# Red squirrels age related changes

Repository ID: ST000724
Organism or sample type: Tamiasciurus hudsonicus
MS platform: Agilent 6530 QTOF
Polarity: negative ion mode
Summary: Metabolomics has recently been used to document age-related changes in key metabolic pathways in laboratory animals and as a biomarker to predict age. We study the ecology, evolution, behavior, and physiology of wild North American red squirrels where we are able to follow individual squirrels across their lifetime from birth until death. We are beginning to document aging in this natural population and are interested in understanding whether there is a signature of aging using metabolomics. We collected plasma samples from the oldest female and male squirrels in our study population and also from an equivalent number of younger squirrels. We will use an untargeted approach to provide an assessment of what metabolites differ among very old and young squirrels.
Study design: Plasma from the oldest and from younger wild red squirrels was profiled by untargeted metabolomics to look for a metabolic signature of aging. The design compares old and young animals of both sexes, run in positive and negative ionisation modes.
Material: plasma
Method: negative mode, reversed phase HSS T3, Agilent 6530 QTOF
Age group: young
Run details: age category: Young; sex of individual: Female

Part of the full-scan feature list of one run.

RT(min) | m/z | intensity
20.04 | 395.206 | 1.5e3
20.04 | 310.930 | 8.4e2
20.06 | 136.893 | 1.4e3
20.06 | 791.569 | 8.9e2
20.07 | 492.270 | 9.4e2
20.10 | 265.851 | 9.2e2
20.11 | 578.311 | 2.2e3
20.11 | 164.836 | 9.1e2
20.12 | 215.869 | 1.9e3
20.12 | 232.917 | 8.2e2
20.13 | 377.197 | 3.1e3
20.13 | 209.835 | 1.5e3
20.13 | 367.167 | 1.2e3
20.13 | 187.874 | 1.0e3
20.13 | 445.180 | 9.0e2
20.13 | 369.174 | 8.5e2
20.14 | 580.324 | 1.6e3
20.14 | 221.843 | 9.9e2
20.14 | 267.849 | 9.6e2
20.17 | 201.891 | 1.3e3
20.17 | 178.975 | 1.2e3
20.19 | 325.169 | 1.1e3
20.21 | 134.864 | 1.4e3
20.21 | 265.853 | 1.1e3
20.22 | 498.290 | 2.7e3
20.22 | 136.894 | 1.2e3
20.22 | 345.184 | 2.9e3
20.22 | 173.926 | 1.9e3
20.22 | 309.363 | 1.1e3
20.22 | 247.169 | 9.9e2
20.23 | 233.154 | 1.8e3
20.23 | 473.181 | 9.9e2
20.23 | 154.997 | 7.9e2
20.24 | 347.195 | 2.8e3
20.24 | 377.262 | 1.1e3
20.24 | 436.091 | 8.9e2
20.26 | 369.181 | 1.7e3
20.26 | 447.194 | 1.0e3
20.26 | 520.209 | 8.9e2
20.27 | 203.885 | 1.2e3
20.27 | 209.834 | 1.3e3
20.28 | 287.612 | 1.0e3
20.29 | 580.326 | 2.2e3
20.29 | 211.917 | 1.0e3
20.29 | 332.244 | 8.6e2
20.30 | 243.197 | 1.1e3
20.31 | 102.956 | 2.7e3
20.31 | 279.867 | 1.5e3
20.32 | 146.934 | 1.0e3
20.32 | 132.937 | 7.9e2
20.34 | 596.321 | 1.8e3
20.35 | 611.381 | 1.0e3
20.36 | 136.892 | 1.5e3
20.37 | 164.926 | 2.5e3
20.41 | 413.218 | 3.5e3
20.41 | 132.868 | 1.7e3
20.42 | 257.819 | 1.8e3
20.42 | 453.213 | 1.2e3
20.42 | 170.943 | 9.3e2
20.42 | 232.915 | 8.1e2
20.43 | 221.845 | 1.0e3
20.43 | 155.003 | 9.4e2
20.43 | 207.929 | 9.2e2
20.43 | 582.341 | 8.3e2
20.45 | 166.923 | 8.0e2
20.47 | 221.843 | 1.1e3
20.48 | 121.905 | 9.5e2
20.48 | 287.611 | 9.5e2
20.51 | 265.853 | 1.3e3
20.51 | 217.866 | 1.3e3
20.51 | 289.122 | 1.1e3
20.52 | 134.892 | 3.4e3
20.52 | 155.000 | 8.2e2
20.52 | 279.197 | 2.2e3
20.52 | 465.210 | 1.2e3
20.53 | 325.235 | 1.1e3
20.54 | 166.925 | 8.0e2
20.55 | 132.942 | 1.0e3
20.57 | 885.553 | 8.1e2
20.57 | 129.974 | 9.8e2
20.57 | 232.916 | 9.2e2
20.59 | 219.847 | 1.4e3
20.59 | 604.326 | 1.0e3
20.60 | 125.873 | 1.2e3
20.60 | 407.278 | 9.3e2
20.61 | 580.325 | 2.9e3
20.61 | 255.821 | 1.5e3
20.61 | 104.954 | 8.9e2
20.62 | 187.874 | 1.1e3
20.63 | 243.196 | 9.1e2
20.65 | 293.181 | 1.2e3
20.65 | 281.864 | 1.2e3
20.65 | 113.989 | 8.0e2
20.66 | 207.929 | 8.7e2
20.66 | 207.052 | 8.1e2
20.67 | 335.223 | 1.6e3
20.67 | 179.054 | 8.1e2
20.68 | 129.972 | 9.3e2
20.72 | 180.973 | 2.9e3
20.72 | 265.852 | 1.1e3
20.73 | 598.336 | 9.7e2
20.75 | 288.620 | 3.5e3
20.75 | 219.848 | 1.2e3
20.75 | 293.190 | 9.8e2
20.77 | 146.933 | 1.1e3
20.77 | 248.961 | 2.0e3
20.79 | 128.951 | 1.0e3
20.80 | 373.224 | 2.9e3
20.80 | 582.340 | 1.2e3
20.81 | 580.325 | 1.6e3
20.82 | 956.975 | 8.2e2
20.82 | 132.940 | 9.3e2
20.83 | 153.868 | 7.9e2
20.84 | 310.930 | 1.0e3
20.86 | 232.916 | 9.6e2
20.87 | 155.000 | 8.9e2
20.87 | 315.254 | 2.1e3
20.87 | 233.859 | 1.1e3
20.89 | 242.944 | 2.2e3
20.90 | 361.223 | 1.1e3
20.91 | 235.858 | 1.2e3
20.91 | 132.941 | 9.2e2
20.96 | 389.218 | 3.7e3
20.96 | 445.295 | 1.3e3
20.97 | 885.552 | 1.1e3
20.98 | 135.900 | 8.5e2
20.99 | 118.927 | 8.8e2
21.01 | 291.196 | 1.3e3
21.02 | 241.181 | 1.5e3
21.02 | 221.842 | 1.1e3
21.04 | 313.237 | 2.1e3
21.04 | 238.931 | 1.1e3
21.04 | 172.868 | 8.6e2
21.05 | 146.935 | 9.9e2
21.06 | 255.821 | 1.3e3
21.07 | 279.613 | 8.0e2
21.08 | 361.222 | 1.5e3
21.08 | 280.621 | 9.5e2
21.09 | 287.612 | 1.1e3
21.09 | 257.818 | 1.1e3
21.10 | 233.862 | 1.5e3
21.10 | 154.998 | 1.1e3
21.11 | 376.226 | 2.9e3
21.13 | 291.194 | 1.0e3
21.14 | 310.930 | 1.1e3
21.14 | 146.931 | 8.8e2
21.15 | 219.850 | 9.6e2
21.16 | 313.238 | 2.1e3
21.16 | 293.211 | 2.0e3
21.17 | 315.253 | 1.2e3
21.17 | 309.207 | 3.4e3
21.17 | 399.238 | 3.0e3
21.18 | 295.227 | 3.2e3
21.19 | 297.152 | 8.4e2
21.21 | 317.213 | 9.1e2
21.22 | 251.147 | 3.0e3
21.22 | 316.947 | 8.2e2
21.24 | 170.943 | 8.3e2
21.28 | 179.055 | 7.9e2
21.29 | 285.207 | 2.1e3
21.29 | 391.287 | 8.2e2
21.30 | 136.893 | 1.6e3
21.30 | 291.195 | 1.0e3
21.31 | 269.839 | 1.3e3
21.31 | 215.870 | 1.2e3
21.31 | 733.278 | 1.2e3
21.34 | 173.926 | 2.5e3
21.34 | 415.317 | 1.6e3
21.34 | 281.864 | 8.2e2
21.35 | 233.863 | 1.3e3
21.35 | 104.954 | 1.0e3
21.35 | 203.885 | 9.6e2
21.36 | 279.870 | 1.0e3
21.37 | 166.923 | 9.8e2
21.37 | 161.046 | 8.6e2
21.38 | 265.850 | 9.0e2
21.40 | 165.895 | 1.3e3
21.40 | 255.823 | 1.0e3
21.40 | 323.107 | 9.3e2
21.41 | 279.615 | 8.4e2
21.42 | 582.340 | 1.2e3
21.42 | 571.280 | 1.9e3
21.42 | 561.251 | 1.2e3
21.42 | 257.819 | 8.9e2
21.42 | 289.124 | 8.7e2
21.43 | 232.915 | 8.3e2
21.44 | 279.866 | 1.2e3
21.45 | 269.211 | 2.5e3
21.45 | 270.215 | 8.2e2
21.46 | 339.216 | 1.4e3
21.46 | 136.991 | 1.4e3
21.46 | 307.196 | 1.1e3
21.46 | 301.063 | 1.1e3
21.47 | 333.136 | 3.0e3
21.47 | 541.271 | 1.7e3
21.47 | 674.219 | 1.7e3
21.47 | 297.237 | 1.4e3
21.47 | 217.864 | 9.7e2
21.47 | 655.264 | 1.0e3
21.48 | 232.917 | 8.5e2
21.48 | 271.835 | 8.4e2
21.49 | 325.236 | 1.9e3
21.52 | 269.841 | 1.0e3
21.52 | 155.001 | 1.0e3
21.52 | 611.276 | 8.8e2
21.52 | 146.930 | 1.2e3
21.52 | 238.931 | 1.0e3
21.53 | 257.819 | 9.6e2
21.53 | 909.552 | 9.2e2
21.53 | 387.238 | 8.0e2
21.54 | 907.541 | 8.0e2
21.55 | 276.161 | 2.8e3
21.55 | 134.864 | 1.5e3
21.55 | 184.913 | 9.9e2
21.56 | 315.198 | 1.7e3
21.57 | 753.407 | 3.4e3
21.57 | 269.212 | 3.0e3
21.57 | 908.550 | 1.7e3
21.57 | 347.200 | 1.6e3
21.57 | 906.535 | 1.5e3
21.57 | 203.885 | 8.8e2
21.57 | 655.212 | 1.5e3
21.58 | 243.196 | 2.5e3
21.58 | 621.323 | 9.9e2
21.59 | 331.203 | 3.7e3
21.59 | 353.187 | 2.5e3
21.59 | 395.162 | 1.0e3
21.59 | 393.136 | 9.0e2
21.60 | 361.201 | 3.2e3
21.60 | 431.202 | 1.5e3
21.60 | 132.940 | 1.5e3
21.60 | 351.175 | 1.1e3
21.60 | 339.243 | 1.1e3
21.60 | 583.287 | 9.1e2
21.61 | 329.189 | 2.8e3
21.61 | 337.237 | 1.7e3
21.62 | 179.056 | 9.8e2
21.64 | 378.266 | 1.7e3
21.64 | 502.271 | 1.4e3
21.64 | 559.235 | 1.2e3
21.65 | 685.220 | 3.0e3
21.65 | 233.861 | 1.5e3
21.65 | 569.264 | 1.4e3
21.65 | 367.243 | 1.1e3
21.65 | 235.857 | 8.7e2
21.65 | 257.817 | 8.5e2
21.66 | 119.908 | 2.4e3
21.67 | 465.271 | 1.9e3
21.67 | 455.242 | 1.3e3
21.67 | 316.946 | 9.2e2
21.68 | 329.189 | 1.8e3
21.69 | 379.213 | 2.1e3
21.69 | 595.291 | 9.2e2
21.70 | 347.200 | 1.1e3
21.70 | 317.212 | 9.7e2
21.71 | 562.315 | 1.5e3
21.72 | 333.203 | 2.0e3
21.72 | 269.212 | 1.9e3
21.72 | 277.145 | 2.5e3
21.72 | 481.282 | 1.8e3
21.72 | 289.123 | 9.4e2
21.73 | 101.935 | 3.8e3
21.73 | 129.937 | 2.2e3
21.73 | 146.926 | 1.4e3
21.73 | 192.928 | 1.3e3
21.74 | 269.838 | 1.1e3
21.74 | 233.859 | 9.2e2
21.74 | 115.921 | 8.2e2
21.75 | 677.253 | 1.1e3
21.75 | 223.170 | 1.0e3
21.75 | 474.263 | 1.0e3
21.75 | 198.931 | 1.0e3
21.75 | 381.257 | 9.2e2
21.77 | 538.314 | 1.9e3
21.77 | 365.141 | 1.4e3
21.77 | 248.961 | 2.3e3
21.77 | 121.905 | 1.1e3
21.78 | 163.897 | 3.3e3
21.80 | 271.227 | 2.8e3
21.80 | 184.913 | 8.2e2
21.82 | 436.199 | 1.1e3
21.82 | 131.047 | 1.1e3
21.82 | 238.933 | 9.4e2
21.82 | 446.229 | 2.0e3
21.82 | 377.193 | 1.3e3
21.82 | 365.229 | 1.3e3
21.82 | 953.536 | 8.7e2
21.83 | 299.147 | 2.7e3
21.83 | 387.217 | 2.2e3
21.83 | 355.203 | 2.0e3
21.83 | 335.147 | 1.5e3
21.83 | 309.167 | 1.2e3
21.83 | 360.275 | 1.1e3
21.83 | 482.277 | 9.6e2
21.83 | 325.181 | 8.5e2
21.84 | 337.239 | 2.3e3
21.84 | 367.243 | 1.9e3
21.84 | 347.104 | 1.2e3
21.84 | 343.229 | 1.1e3
21.84 | 198.930 | 8.1e2
21.84 | 213.185 | 7.9e2
21.85 | 381.254 | 1.9e3
21.85 | 98.939 | 1.5e3
21.85 | 356.063 | 8.1e2
21.86 | 697.223 | 2.2e3
21.86 | 622.239 | 1.2e3
21.87 | 497.181 | 3.7e3
21.87 | 526.315 | 3.0e3
21.87 | 745.400 | 2.8e3
21.87 | 461.131 | 2.5e3
21.87 | 491.163 | 2.2e3
21.87 | 552.287 | 1.8e3
21.87 | 487.153 | 1.7e3
21.87 | 285.243 | 1.5e3
21.87 | 146.928 | 1.2e3
21.87 | 501.120 | 1.2e3
21.87 | 369.233 | 1.1e3
21.87 | 878.523 | 1.1e3
21.87 | 433.222 | 9.8e2
21.87 | 215.032 | 9.0e2
21.87 | 455.243 | 1.8e3
21.87 | 595.290 | 1.8e3
21.87 | 349.219 | 1.2e3
21.87 | 243.196 | 1.2e3
21.87 | 383.250 | 8.1e2
21.88 | 465.273 | 2.1e3
21.88 | 343.084 | 1.6e3
21.89 | 761.397 | 3.6e3
21.89 | 331.206 | 2.7e3
21.89 | 333.213 | 2.7e3
21.89 | 438.160 | 2.2e3
21.89 | 539.319 | 2.1e3
21.89 | 894.517 | 1.7e3
21.89 | 514.181 | 1.6e3
21.89 | 763.404 | 9.3e2
21.89 | 797.475 | 8.2e2
21.90 | 445.371 | 1.3e3
21.90 | 697.345 | 1.3e3
21.90 | 858.516 | 1.1e3
21.90 | 931.326 | 8.8e2
21.91 | 440.196 | 3.4e3
21.91 | 896.332 | 1.1e3
21.91 | 139.094 | 1.1e3
21.91 | 257.819 | 1.0e3
21.91 | 138.099 | 8.8e2
21.91 | 697.425 | 7.9e2
21.92 | 201.802 | 3.0e3
21.92 | 489.186 | 2.1e3
21.92 | 500.098 | 1.5e3
21.92 | 491.190 | 1.3e3
21.92 | 855.329 | 9.5e2
21.92 | 155.866 | 3.3e3
21.92 | 847.325 | 2.4e3
21.92 | 827.430 | 2.0e3
21.92 | 884.271 | 1.8e3
21.92 | 319.159 | 1.3e3
21.92 | 291.786 | 9.2e2
21.92 | 255.822 | 9.0e2
21.92 | 925.320 | 8.7e2
21.92 | 793.374 | 8.3e2
21.93 | 835.349 | 3.7e3
21.93 | 494.108 | 2.9e3
21.93 | 857.332 | 2.2e3
21.93 | 849.313 | 1.7e3
21.93 | 508.143 | 1.6e3
21.93 | 907.347 | 1.5e3
21.93 | 564.134 | 1.0e3
21.93 | 493.122 | 1.0e3
21.93 | 523.128 | 1.0e3
21.93 | 917.304 | 8.7e2
21.93 | 878.309 | 7.9e2
21.94 | 517.116 | 3.6e3
21.94 | 534.093 | 3.2e3
21.94 | 525.131 | 2.3e3
21.94 | 271.227 | 2.2e3
21.94 | 619.289 | 2.1e3
21.94 | 913.364 | 1.8e3
21.94 | 515.100 | 1.6e3
21.94 | 635.384 | 1.5e3
21.94 | 462.175 | 1.3e3
21.94 | 550.149 | 1.2e3
21.94 | 614.068 | 1.1e3
21.94 | 387.155 | 9.2e2
21.94 | 975.331 | 9.2e2
21.94 | 529.140 | 8.0e2
21.95 | 349.237 | 3.2e3
21.95 | 581.162 | 2.7e3
21.95 | 528.286 | 1.6e3
21.95 | 593.112 | 1.0e3
21.95 | 462.183 | 9.0e2
21.96 | 503.143 | 2.8e3
21.96 | 575.145 | 2.1e3
21.96 | 571.132 | 1.6e3
21.96 | 643.134 | 1.1e3
21.96 | 383.256 | 8.4e2
21.96 | 370.220 | 8.1e2
21.97 | 449.219 | 1.4e3
21.97 | 453.252 | 9.6e2
21.97 | 233.861 | 1.0e3
21.97 | 596.287 | 8.3e2
